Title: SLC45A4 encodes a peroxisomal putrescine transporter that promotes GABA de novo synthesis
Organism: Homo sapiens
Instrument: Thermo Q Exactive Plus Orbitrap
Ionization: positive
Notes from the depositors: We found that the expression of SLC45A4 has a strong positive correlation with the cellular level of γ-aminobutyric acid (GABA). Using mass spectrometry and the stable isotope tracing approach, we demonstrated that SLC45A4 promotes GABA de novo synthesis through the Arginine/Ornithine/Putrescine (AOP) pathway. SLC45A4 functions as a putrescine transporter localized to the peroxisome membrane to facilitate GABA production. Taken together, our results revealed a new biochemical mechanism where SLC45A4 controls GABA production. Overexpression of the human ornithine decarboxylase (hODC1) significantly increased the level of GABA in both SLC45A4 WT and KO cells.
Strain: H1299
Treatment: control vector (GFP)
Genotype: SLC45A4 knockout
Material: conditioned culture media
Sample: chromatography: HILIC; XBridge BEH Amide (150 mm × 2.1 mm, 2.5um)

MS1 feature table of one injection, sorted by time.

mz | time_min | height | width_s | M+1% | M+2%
141.139 | 0.12 | 4.9e4 | 11 | - | -
128.119 | 0.16 | 4.3e4 | 27 | - | -
73.077 | 0.22 | 1.8e5 | 15 | - | -
496.304 | 0.46 | 4.1e4 | 16 | - | -
399.178 | 0.49 | 5.1e4 | 56 | - | -
368.265 | 0.51 | 4.2e4 | 13 | - | -
243.002 | 0.65 | 4.6e4 | 57 | - | -
225.029 | 0.66 | 8.2e4 | 29 | - | -
201.976 | 0.66 | 8.2e4 | 54 | - | -
184.003 | 0.66 | 7.7e4 | 65 | - | -
140.068 | 0.82 | 4.3e4 | 58 | - | -
115.062 | 0.88 | 4.9e4 | 60 | - | -
295.158 | 0.88 | 4.3e4 | 34 | - | -
239.089 | 0.98 | 5.7e4 | 63 | - | -
550.915 | 1.02 | 4.8e4 | 5 | - | -
264.144 | 1.04 | 4.6e4 | 64 | - | -
205.994 | 1.11 | 4.9e4 | 71 | - | -
539.883 | 1.11 | 4.8e4 | 5 | - | -
531.372 | 1.15 | 4.7e4 | 3 | - | -
240.196 | 1.15 | 4.2e4 | 9 | - | -
445.383 | 1.16 | 2.3e5 | 6 | - | -
386.327 | 1.16 | 1.1e5 | 6 | - | -
490.346 | 1.16 | 8.6e4 | 5 | - | -
508.319 | 1.16 | 7.7e4 | 7 | - | -
146.019 | 1.16 | 4.3e4 | 36 | - | -
191.143 | 1.16 | 1.5e5 | 6 | - | -
163.148 | 1.16 | 1.1e5 | 5 | - | -
409.312 | 1.16 | 9.2e4 | 5 | - | -
200.165 | 1.16 | 6.5e4 | 11 | - | -
181.159 | 1.16 | 5.9e4 | 5 | - | -
254.212 | 1.16 | 5.6e4 | 6 | - | -
256.227 | 1.16 | 5.5e4 | 7 | - | -
428.301 | 1.16 | 4.4e4 | 3 | - | -
198.186 | 1.17 | 1.9e5 | 6 | - | -
173.133 | 1.17 | 1.7e5 | 6 | - | -
95.086 | 1.17 | 9.2e4 | 7 | - | -
227.212 | 1.17 | 7.7e4 | 8 | - | -
109.102 | 1.17 | 5.3e4 | 9 | - | -
209.178 | 1.18 | 1.2e5 | 5 | - | -
445.375 | 1.18 | 1.1e5 | 6 | - | -
227.164 | 1.18 | 6.6e4 | 8 | - | -
473.318 | 1.18 | 5.1e4 | 5 | - | -
211.169 | 1.18 | 4.9e4 | 9 | - | -
745.012 | 1.18 | 4.6e4 | 3 | - | -
492.324 | 1.18 | 1.4e5 | 5 | - | -
545.351 | 1.18 | 1.1e5 | 9 | - | -
392.288 | 1.18 | 8.1e4 | 10 | - | -
832.562 | 1.18 | 8.0e4 | 4 | 64 | -
422.347 | 1.18 | 7.6e4 | 6 | - | -
341.317 | 1.18 | 7.2e4 | 5 | - | -
383.279 | 1.18 | 7.0e4 | 4 | - | -
502.317 | 1.18 | 6.9e4 | 5 | - | -
227.201 | 1.18 | 6.7e4 | 7 | - | -
788.537 | 1.18 | 6.5e4 | 5 | 86 | -
802.553 | 1.18 | 6.3e4 | 3 | - | -
384.348 | 1.18 | 6.0e4 | 6 | - | -
81.071 | 1.18 | 5.9e4 | 8 | - | -
338.342 | 1.18 | 5.7e4 | 5 | - | -
369.224 | 1.18 | 5.5e4 | 4 | - | -
193.159 | 1.18 | 4.9e4 | 4 | - | -
491.293 | 1.18 | 4.7e4 | 5 | - | -
350.290 | 1.19 | 1.8e5 | 6 | - | -
405.261 | 1.19 | 9.1e4 | 5 | - | -
685.436 | 1.19 | 6.4e4 | 6 | - | -
466.374 | 1.19 | 6.0e4 | 4 | - | -
431.385 | 1.19 | 6.0e4 | 5 | - | -
210.157 | 1.19 | 5.8e4 | 6 | - | -
107.086 | 1.19 | 5.4e4 | 6 | - | -
496.304 | 1.19 | 5.3e4 | 15 | - | -
824.566 | 1.19 | 5.1e4 | 2 | - | -
414.321 | 1.19 | 4.9e4 | 3 | - | -
416.349 | 1.19 | 4.7e4 | 3 | - | -
198.149 | 1.19 | 4.6e4 | 10 | - | -
378.321 | 1.19 | 7.6e4 | 7 | - | -
394.316 | 1.20 | 2.1e5 | 5 | 20 | -
355.246 | 1.20 | 8.5e4 | 5 | - | -
810.551 | 1.20 | 7.1e4 | 6 | - | -
380.337 | 1.20 | 6.4e4 | 7 | - | -
352.321 | 1.20 | 5.0e4 | 3 | - | -
397.306 | 1.20 | 4.9e4 | 2 | - | -
780.540 | 1.20 | 4.9e4 | 3 | - | -
452.322 | 1.20 | 4.7e4 | 4 | - | -
414.216 | 1.20 | 4.5e4 | 3 | - | -
354.337 | 1.20 | 4.3e4 | 3 | - | -
482.369 | 1.20 | 1.1e5 | 6 | - | -
546.401 | 1.20 | 9.3e4 | 6 | - | -
357.283 | 1.20 | 9.0e4 | 6 | - | -
394.353 | 1.20 | 8.7e4 | 10 | - | -
424.364 | 1.20 | 7.4e4 | 8 | - | -
458.348 | 1.20 | 6.3e4 | 6 | - | -
526.432 | 1.20 | 6.2e4 | 9 | - | -
437.194 | 1.21 | 2.1e5 | 6 | 28 | -
438.343 | 1.21 | 1.7e5 | 5 | - | -
595.935 | 1.21 | 1.3e5 | 13 | - | -
407.302 | 1.21 | 1.3e5 | 5 | - | -
768.538 | 1.21 | 1.1e5 | 4 | 54 | -
614.448 | 1.21 | 1.0e5 | 5 | - | -
449.350 | 1.21 | 1.0e5 | 5 | - | -
502.374 | 1.21 | 1.0e5 | 4 | - | -
526.396 | 1.21 | 9.9e4 | 4 | - | -
